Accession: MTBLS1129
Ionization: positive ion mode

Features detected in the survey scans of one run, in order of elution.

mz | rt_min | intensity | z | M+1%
311.163 | 7.05 | 1.2e4 | - | -
528.913 | 7.05 | 1.1e4 | - | -
839.524 | 7.05 | 9.5e3 | 2 | 78
527.484 | 7.05 | 9.1e3 | - | -
291.650 | 7.05 | 8.9e3 | - | -
847.511 | 7.05 | 6.5e3 | 2 | 81
289.651 | 7.05 | 5.6e3 | - | -
831.032 | 7.05 | 5.5e3 | 2 | 100
295.185 | 7.05 | 4.7e3 | 2 | 30
563.825 | 7.05 | 4.1e3 | - | -
527.598 | 7.05 | 3.9e3 | - | -
510.765 | 7.05 | 3.3e3 | 2 | 50
324.638 | 7.05 | 3.3e3 | 2 | 47
554.334 | 7.06 | 2.0e4 | 2 | 68
294.189 | 7.06 | 1.9e4 | 2 | 43
530.377 | 7.06 | 1.7e4 | - | -
592.346 | 7.06 | 1.6e4 | 1 | 34
626.302 | 7.06 | 1.2e4 | - | -
546.899 | 7.06 | 1.2e4 | 1 | 16
303.195 | 7.06 | 1.1e4 | - | -
332.630 | 7.06 | 9.5e3 | 2 | 34
375.217 | 7.06 | 9.0e3 | 3 | 67
797.035 | 7.06 | 8.0e3 | 2 | 102
630.303 | 7.06 | 7.4e3 | - | -
312.162 | 7.06 | 6.3e3 | 2 | 27
593.813 | 7.06 | 5.8e3 | - | -
572.312 | 7.06 | 4.9e3 | - | -
314.030 | 7.06 | 4.8e3 | - | -
580.289 | 7.06 | 4.6e3 | - | -
299.655 | 7.06 | 4.2e3 | 2 | 39
814.007 | 7.06 | 3.8e3 | 2 | 103
594.335 | 7.06 | 3.7e3 | - | -
693.286 | 7.06 | 3.4e3 | 1 | 42
646.277 | 7.06 | 2.1e4 | 1 | 48
323.639 | 7.06 | 2.0e4 | 2 | 31
625.313 | 7.06 | 2.0e4 | - | -
614.337 | 7.06 | 1.2e4 | 1 | 28
303.192 | 7.06 | 9.5e3 | 2 | 54
332.626 | 7.06 | 9.4e3 | - | -
585.828 | 7.06 | 7.5e3 | 1 | 20
